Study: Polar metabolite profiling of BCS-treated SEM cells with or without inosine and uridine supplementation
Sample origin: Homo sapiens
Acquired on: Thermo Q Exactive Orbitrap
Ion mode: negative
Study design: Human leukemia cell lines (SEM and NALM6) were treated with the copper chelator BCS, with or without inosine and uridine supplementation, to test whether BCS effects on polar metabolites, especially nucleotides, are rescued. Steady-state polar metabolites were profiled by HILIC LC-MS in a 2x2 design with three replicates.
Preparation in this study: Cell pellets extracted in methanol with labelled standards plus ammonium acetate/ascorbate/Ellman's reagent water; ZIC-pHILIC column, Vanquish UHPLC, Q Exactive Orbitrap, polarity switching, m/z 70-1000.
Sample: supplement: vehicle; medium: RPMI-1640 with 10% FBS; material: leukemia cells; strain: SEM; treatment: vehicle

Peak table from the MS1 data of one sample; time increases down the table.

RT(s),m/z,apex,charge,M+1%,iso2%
456,665.121,3.0e5,-,-,-
456,419.065,2.5e5,-,-,-
458,392.036,8.3e5,-,-,-
458,379.032,8.0e5,-,-,-
458,319.031,7.7e5,-,-,-
458,348.046,3.0e5,-,-,-
458,362.053,3.0e5,-,-,-
459,329.032,1.1e6,-,-,-
459,134.866,5.6e5,-,-,-
459,376.041,3.5e5,-,-,-
460,216.994,1.1e6,-,-,-
460,86.001,6.2e5,-,-,-
460,185.010,4.9e5,-,-,-
461,118.052,1.5e6,-,-,-
461,217.036,6.7e5,-,-,-
462,244.023,9.0e5,-,-,-
462,196.987,7.8e5,-,-,-
462,401.057,7.6e5,-,-,-
462,409.099,7.5e5,-,-,-
462,201.041,6.3e5,-,-,-
462,201.052,6.0e5,-,-,-
462,216.037,5.7e5,-,-,-
462,310.067,4.1e5,-,-,-
462,279.072,3.9e5,-,-,-
462,207.052,3.2e5,-,-,-
463,334.076,1.2e6,-,-,-
463,390.036,1.1e6,-,-,-
463,175.040,1.1e6,-,-,-
463,145.035,9.9e5,-,-,-
463,215.056,9.4e5,-,-,-
463,75.009,9.2e5,-,-,-
463,123.063,5.4e5,-,-,-
463,175.009,5.4e5,-,-,-
463,295.067,4.9e5,-,-,-
463,187.026,4.8e5,-,-,-
463,291.072,3.7e5,-,-,-
463,515.088,3.4e5,-,-,-
463,131.025,2.9e5,-,-,-
465,130.024,1.4e6,-,-,-
465,125.026,9.9e5,-,-,-
465,318.051,6.8e5,-,-,-
465,231.062,6.1e5,-,-,-
465,124.989,6.0e5,-,-,-
465,94.925,5.9e5,-,-,-
465,278.002,3.8e5,-,-,-
465,246.020,3.8e5,-,-,-
465,371.047,3.7e5,-,-,-
465,246.026,3.5e5,-,-,-
465,353.090,3.0e5,-,-,-
465,191.038,2.9e5,-,-,-
466,233.067,9.1e5,-,-,-
466,155.036,7.6e5,-,-,-
466,228.010,7.4e5,-,-,-
466,198.984,3.8e5,-,-,-
466,173.046,3.4e5,-,-,-
466,274.057,2.8e5,-,-,-
467,277.056,1.7e6,-,-,-
467,366.057,1.7e6,-,-,-
467,391.088,1.5e6,1,21,-
467,112.989,1.5e6,-,-,-
467,201.022,1.2e6,-,-,-
467,175.013,1.2e6,-,-,-
467,308.067,1.1e6,-,-,-
467,275.041,9.7e5,-,-,-
467,369.084,9.7e5,-,-,-
467,338.062,9.4e5,-,-,-
467,86.001,8.4e5,-,-,-
467,92.928,7.9e5,-,-,-
467,133.016,5.9e5,-,-,-
467,495.079,4.6e5,-,-,-
467,223.046,4.2e5,-,-,-
467,100.012,4.1e5,-,-,-
467,382.079,3.9e5,-,-,-
467,228.987,3.6e5,-,-,-
467,162.042,3.2e5,-,-,-
467,269.014,3.1e5,-,-,-
467,134.896,3.0e5,-,-,-
467,115.000,2.9e5,-,-,-
467,72.017,2.6e5,-,-,-
467,158.995,1.9e5,-,-,-
468,357.067,1.6e6,1,19,-
468,247.046,1.2e6,-,-,-
468,189.005,9.5e5,-,-,-
468,237.062,6.4e5,-,-,-
468,272.089,6.2e5,-,-,-
468,563.949,5.6e5,-,-,-
468,371.083,5.6e5,-,-,-
468,262.065,5.0e5,-,-,-
468,146.047,4.9e5,-,-,-
468,293.051,4.8e5,-,-,-
468,165.099,3.4e5,-,-,-
468,245.007,3.0e5,-,-,-
468,368.088,2.8e5,-,-,-
468,405.067,1.9e5,-,-,-
469,278.998,1.8e6,-,-,-
469,175.089,1.7e6,-,-,-
469,402.013,9.0e5,-,-,-
469,305.051,7.0e5,-,-,-
469,395.064,5.5e5,-,-,-
469,183.007,5.0e5,-,-,-
469,201.018,3.8e5,-,-,-
469,210.034,3.1e5,-,-,-
469,212.003,3.1e5,-,-,-
469,147.034,2.5e5,-,-,-
470,89.024,1.4e6,-,-,-
470,255.992,1.2e6,-,-,-
470,346.056,6.3e5,-,-,-
470,175.043,5.8e5,-,-,-
470,432.024,5.6e5,-,-,-
470,381.084,5.6e5,-,-,-
470,324.065,5.2e5,-,-,-
470,363.074,5.2e5,-,-,-
470,377.053,2.7e5,-,-,-
470,375.056,1.6e5,-,-,-
471,348.062,1.8e6,-,-,-
471,175.001,9.4e5,-,-,-
471,439.090,8.7e5,-,-,-
471,331.048,8.3e5,-,-,-
471,185.987,4.6e5,-,-,-
471,163.062,3.1e5,-,-,-
471,200.025,2.9e5,-,-,-
471,246.057,2.4e5,-,-,-
471,380.088,2.3e5,-,-,-
471,505.064,1.9e5,-,-,-
473,383.064,1.6e6,-,-,-
473,263.041,6.8e5,-,-,-
473,441.088,5.0e5,-,-,-
473,249.061,4.7e5,-,-,-
473,193.036,4.7e5,-,-,-
473,465.069,4.3e5,-,-,-
473,411.078,4.0e5,-,-,-
473,136.864,3.3e5,-,-,-
473,438.093,2.7e5,-,-,-
473,379.032,2.6e5,-,-,-
473,179.020,2.2e5,-,-,-
473,141.021,1.5e5,-,-,-
474,382.067,5.3e5,-,-,-
474,175.046,4.4e5,-,-,-
474,469.100,4.0e5,-,-,-
474,700.078,3.3e5,-,-,-
474,408.046,3.2e5,-,-,-
474,116.984,2.9e5,-,-,-
474,270.945,2.6e5,-,-,-
475,197.809,1.3e6,-,-,-
475,195.811,1.1e6,-,-,-
475,160.843,6.1e5,-,-,-
475,168.044,5.6e5,-,-,-
475,410.960,2.0e5,-,-,-
475,364.990,1.9e5,-,-,-
475,391.052,1.6e5,-,-,-
475,123.010,1.4e5,-,-,-
476,383.985,6.4e5,-,-,-
476,272.944,2.9e5,-,-,-
476,513.090,2.3e5,-,-,-
476,139.986,1.6e5,-,-,-
476,159.031,1.5e5,-,-,-
476,142.016,1.3e5,-,-,-
477,461.074,1.3e6,-,-,-
477,256.949,5.5e5,-,-,-
477,419.064,5.1e5,-,-,-
477,222.765,2.7e5,-,-,-
477,166.055,2.5e5,-,-,-
477,253.056,2.1e5,-,-,-
477,144.031,1.8e5,-,-,-
477,333.027,1.8e5,-,-,-
477,409.062,1.7e5,-,-,-
477,418.067,1.4e5,-,-,-
477,279.072,1.2e5,-,-,-
478,540.053,1.1e6,1,21,-
478,698.081,7.4e5,1,28,-
478,576.031,3.9e5,-,-,-
478,389.053,2.7e5,-,-,-
478,224.763,2.0e5,-,-,-
478,393.037,1.4e5,-,-,-
478,260.992,1.4e5,-,-,-
479,662.103,1.4e6,1,30,-
479,335.062,1.4e6,-,-,-
479,151.005,6.8e5,-,-,-
479,80.965,5.8e5,-,-,-
479,460.078,3.3e5,-,-,-
479,258.985,2.9e5,-,-,-
479,293.176,2.2e5,-,-,-
481,165.020,6.3e5,-,-,-
481,407.063,5.8e5,-,-,-
481,251.077,5.3e5,-,-,-
481,283.264,3.6e5,-,-,-
481,379.088,2.4e5,-,-,-
481,264.072,2.4e5,-,-,-
481,417.048,2.4e5,-,-,-
481,98.025,1.8e5,-,-,-
481,503.054,1.6e5,-,-,-
481,427.054,1.4e5,-,-,-
482,169.015,1.4e6,-,-,-
482,127.053,1.3e6,-,-,-
482,421.062,7.6e5,-,-,-
482,287.041,6.8e5,-,-,-
482,255.233,6.3e5,-,-,-
482,254.951,6.1e5,-,-,-
482,232.984,6.0e5,-,-,-
482,346.046,4.9e5,-,-,-
482,361.022,3.0e5,-,-,-
482,395.083,2.0e5,-,-,-
483,449.074,1.2e6,-,-,-
483,408.058,1.1e6,-,-,-
483,392.052,7.0e5,-,-,-
483,479.084,6.5e5,-,-,-
483,80.965,6.0e5,-,-,-
483,390.048,4.0e5,-,-,-
483,391.068,2.7e5,-,-,-
484,429.048,1.3e6,-,-,-
484,838.139,1.3e6,-,-,-
484,607.938,8.1e5,-,-,-
484,489.069,7.0e5,-,-,-
484,340.060,5.6e5,-,-,-
484,428.052,3.2e5,-,-,-
484,462.078,3.1e5,-,-,-
485,203.021,9.2e5,-,-,-
485,350.049,7.4e5,-,-,-
485,365.036,6.5e5,-,-,-
485,523.074,5.7e5,-,-,-
486,75.009,1.0e6,-,-,-
487,322.021,1.7e6,-,-,-
487,389.012,9.2e5,-,-,-
487,374.053,6.5e5,-,-,-
489,186.005,9.3e5,-,-,-
490,271.003,1.3e6,-,-,-
491,353.992,1.3e6,-,-,-
491,152.990,1.0e6,-,-,-
492,73.029,1.0e6,-,-,-
493,361.047,1.5e6,-,-,-
493,175.316,9.8e5,-,-,-
493,148.034,7.9e5,-,-,-
494,83.014,1.8e6,-,-,-
494,115.000,1.0e6,-,-,-
494,139.005,8.7e5,-,-,-
494,437.020,8.6e5,-,-,-
494,234.992,8.4e5,-,-,-
499,390.036,1.7e6,-,-,-
499,176.139,1.6e6,-,-,-
501,174.781,1.6e6,-,-,-
501,73.029,1.5e6,-,-,-
504,501.215,9.6e5,-,-,-
505,212.999,1.2e6,-,-,-
505,115.001,9.6e5,-,-,-
505,128.008,9.4e5,-,-,-
506,117.009,1.4e6,-,-,-
506,483.105,1.1e6,-,-,-
506,72.993,1.1e6,-,-,-
506,354.065,8.9e5,-,-,-
508,173.923,1.6e6,-,-,-
509,174.782,1.1e6,-,-,-
510,131.047,1.3e6,-,-,-
510,175.967,1.3e6,-,-,-
510,190.037,1.3e6,-,-,-
513,893.226,1.2e6,-,-,-
513,139.005,7.9e5,-,-,-
515,293.051,7.4e5,-,-,-
516,214.049,1.3e6,-,-,-
516,152.061,9.9e5,-,-,-
516,374.054,5.9e5,-,-,-
516,501.216,5.3e5,-,-,-
517,409.099,1.6e6,-,-,-
517,570.998,1.6e6,-,-,-
517,390.081,1.3e6,-,-,-
517,391.087,9.6e5,-,-,-
517,141.021,6.7e5,-,-,-
517,251.041,6.6e5,-,-,-
517,462.078,5.9e5,-,-,-
517,212.999,5.7e5,-,-,-
518,247.046,1.6e6,-,-,-
518,507.079,9.2e5,-,-,-
518,104.036,8.4e5,-,-,-
518,392.064,7.9e5,-,-,-
518,106.997,5.2e5,-,-,-
518,130.052,4.4e5,-,-,-
518,151.995,4.2e5,-,-,-
520,124.000,1.4e6,-,-,-
520,407.062,1.2e6,-,-,-
520,394.067,7.1e5,-,-,-
520,88.988,6.0e5,-,-,-
520,390.048,3.7e5,-,-,-
521,686.124,1.1e6,-,-,-
521,573.031,9.8e5,-,-,-
521,287.040,6.9e5,-,-,-
521,525.036,6.5e5,-,-,-
521,460.078,6.4e5,-,-,-
521,339.200,5.4e5,-,-,-
522,249.025,7.8e5,-,-,-
522,309.019,6.4e5,-,-,-
522,259.046,4.2e5,-,-,-
523,251.024,8.3e5,-,-,-
523,523.074,7.6e5,-,-,-
524,155.994,1.3e6,-,-,-
524,171.031,4.3e5,-,-,-
524,125.026,2.9e5,-,-,-
524,116.984,2.7e5,-,-,-
525,244.059,1.3e6,-,-,-
525,261.073,8.6e5,-,-,-
525,152.990,7.3e5,-,-,-
525,197.008,5.3e5,-,-,-
525,130.016,5.0e5,-,-,-
525,235.046,4.1e5,-,-,-
526,425.085,4.3e5,-,-,-
526,394.979,3.0e5,-,-,-
526,153.021,2.8e5,-,-,-
528,201.022,1.1e6,-,-,-
528,489.069,1.1e6,-,-,-
528,137.042,7.9e5,-,-,-
528,453.089,7.5e5,-,-,-
528,325.184,6.8e5,-,-,-
528,233.031,4.1e5,-,-,-
528,187.026,3.9e5,-,-,-
528,395.083,3.7e5,-,-,-
528,98.967,3.1e5,-,-,-
528,132.869,2.8e5,-,-,-
528,317.032,2.4e5,-,-,-
529,335.062,8.7e5,-,-,-
529,88.004,3.7e5,-,-,-
529,197.978,3.5e5,-,-,-
529,331.031,2.5e5,-,-,-
530,275.041,1.1e6,-,-,-
530,550.117,6.3e5,-,-,-
530,205.036,6.1e5,-,-,-
530,349.059,4.1e5,-,-,-
531,89.024,1.6e6,-,-,-
531,363.057,9.4e5,-,-,-
531,311.169,7.9e5,-,-,-
531,389.033,6.3e5,-,-,-
531,619.098,5.0e5,-,-,-
531,487.200,4.0e5,-,-,-
531,214.986,3.5e5,-,-,-
531,393.068,3.1e5,-,-,-
531,165.021,2.7e5,-,-,-
531,128.000,2.4e5,-,-,-
531,360.026,1.6e5,-,-,-
532,124.009,6.0e5,-,-,-
532,405.067,2.8e5,-,-,-
533,229.036,3.0e5,-,-,-
533,123.903,2.3e5,-,-,-
533,453.015,2.1e5,-,-,-
533,175.066,1.7e5,-,-,-
535,477.069,6.6e5,-,-,-
535,76.970,4.8e5,-,-,-
535,278.998,3.7e5,-,-,-
535,297.153,2.0e5,-,-,-
536,423.078,5.0e5,-,-,-
536,189.041,3.4e5,-,-,-
536,86.001,3.3e5,-,-,-
536,494.083,2.9e5,-,-,-
536,493.064,2.5e5,-,-,-
536,200.987,2.1e5,-,-,-
536,297.083,2.0e5,-,-,-
536,481.083,2.0e5,-,-,-
536,407.044,2.0e5,-,-,-
536,200.025,1.9e5,-,-,-
536,393.069,1.8e5,-,-,-
536,155.037,1.7e5,-,-,-
536,99.007,1.6e5,-,-,-
536,124.989,1.6e5,-,-,-
537,174.966,1.2e6,-,-,-
537,319.048,3.3e5,-,-,-
537,515.231,3.1e5,-,-,-
537,396.067,2.9e5,-,-,-
537,221.031,2.8e5,-,-,-
537,279.072,2.2e5,-,-,-
537,345.044,2.2e5,-,-,-
537,410.102,1.9e5,-,-,-
537,366.068,1.9e5,-,-,-
537,364.041,1.8e5,-,-,-
538,267.072,1.3e6,-,-,-
538,495.079,1.2e6,1,19,-
538,467.085,5.2e5,-,-,-
538,362.993,2.8e5,-,-,-
538,297.883,2.4e5,-,-,-
538,308.981,2.1e5,-,-,-
538,279.061,1.8e5,-,-,-
538,376.056,1.5e5,-,-,-
539,405.048,2.3e5,-,-,-
539,215.978,2.2e5,-,-,-
539,329.051,2.1e5,-,-,-
539,198.986,1.7e5,-,-,-
539,197.004,1.4e5,-,-,-
540,249.062,9.6e5,-,-,-
540,409.007,3.1e5,-,-,-
540,346.056,2.8e5,-,-,-
540,471.025,2.6e5,-,-,-
540,309.046,2.2e5,-,-,-
540,160.026,1.4e5,-,-,-
540,137.037,1.2e5,-,-,-
541,505.064,8.9e5,-,-,-
541,529.084,8.1e5,-,-,-
541,377.053,6.4e5,-,-,-
541,511.074,6.1e5,-,-,-
541,331.048,5.6e5,-,-,-
541,311.062,4.0e5,-,-,-
541,327.033,3.0e5,-,-,-
541,382.052,2.3e5,-,-,-
541,406.043,1.8e5,-,-,-
541,137.026,1.6e5,-,-,-
541,238.979,1.3e5,-,-,-
